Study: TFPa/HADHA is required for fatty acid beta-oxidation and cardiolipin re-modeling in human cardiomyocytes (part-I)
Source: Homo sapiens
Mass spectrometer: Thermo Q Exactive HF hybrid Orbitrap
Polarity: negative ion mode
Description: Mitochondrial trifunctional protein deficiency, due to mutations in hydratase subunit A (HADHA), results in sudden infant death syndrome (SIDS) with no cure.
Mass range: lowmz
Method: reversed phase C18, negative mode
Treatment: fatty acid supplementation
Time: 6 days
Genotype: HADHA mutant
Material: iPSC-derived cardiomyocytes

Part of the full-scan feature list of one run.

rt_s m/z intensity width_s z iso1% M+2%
762 248.997 1.8e5 1 - - -
762 532.948 1.7e5 1 - - -
762 187.009 1.6e5 3 - - -
762 174.954 1.5e5 2 - - -
763 236.971 7.1e5 3 - - -
763 331.000 2.9e5 3 - - -
763 220.960 2.3e5 3 - - -
763 155.001 1.7e5 4 - - -
763 166.993 1.6e5 2 - - -
763 181.009 1.4e5 2 - - -
763 238.969 1.4e5 2 - - -
763 256.083 1.4e5 6 - - -
763 382.956 1.2e5 3 - - -
763 546.963 1.2e5 3 - - -
763 116.933 8.4e5 2 - - -
763 159.013 2.0e5 6 - - -
763 100.951 1.7e5 7 - - -
764 123.901 3.6e5 4 - - -
764 125.899 1.9e5 3 - - -
764 393.285 1.5e5 2 - - -
764 263.013 1.5e5 5 - - -
765 282.948 2.6e5 4 - - -
765 364.951 1.5e5 2 - - -
765 396.972 1.4e5 5 - - -
765 100.915 1.2e5 3 - - -
766 331.267 1.2e5 3 - - -
766 200.945 2.1e5 7 - - -
767 134.893 5.5e5 3 - - -
767 411.024 1.6e5 11 - - -
767 212.924 1.4e5 4 - - -
767 211.230 1.4e5 4 - - -
767 450.980 1.2e5 10 - - -
767 200.858 2.6e5 7 - - -
767 410.987 2.4e5 10 - - -
767 212.928 1.5e5 4 - - -
767 212.016 7.0e5 6 1 9 -
767 212.134 4.1e5 4 - - -
768 329.021 1.2e5 9 - - -
769 283.969 3.7e5 9 1 11 -
769 258.901 2.1e5 5 - - -
769 198.897 1.8e5 10 - - -
769 200.892 1.6e5 10 - - -
769 492.991 1.6e5 8 - - -
771 115.920 9.7e5 3 - - -
773 212.928 1.6e5 4 - - -
775 119.946 3.4e5 11 - - -
776 115.919 6.1e5 3 - - -
776 132.019 5.0e5 23 - - -
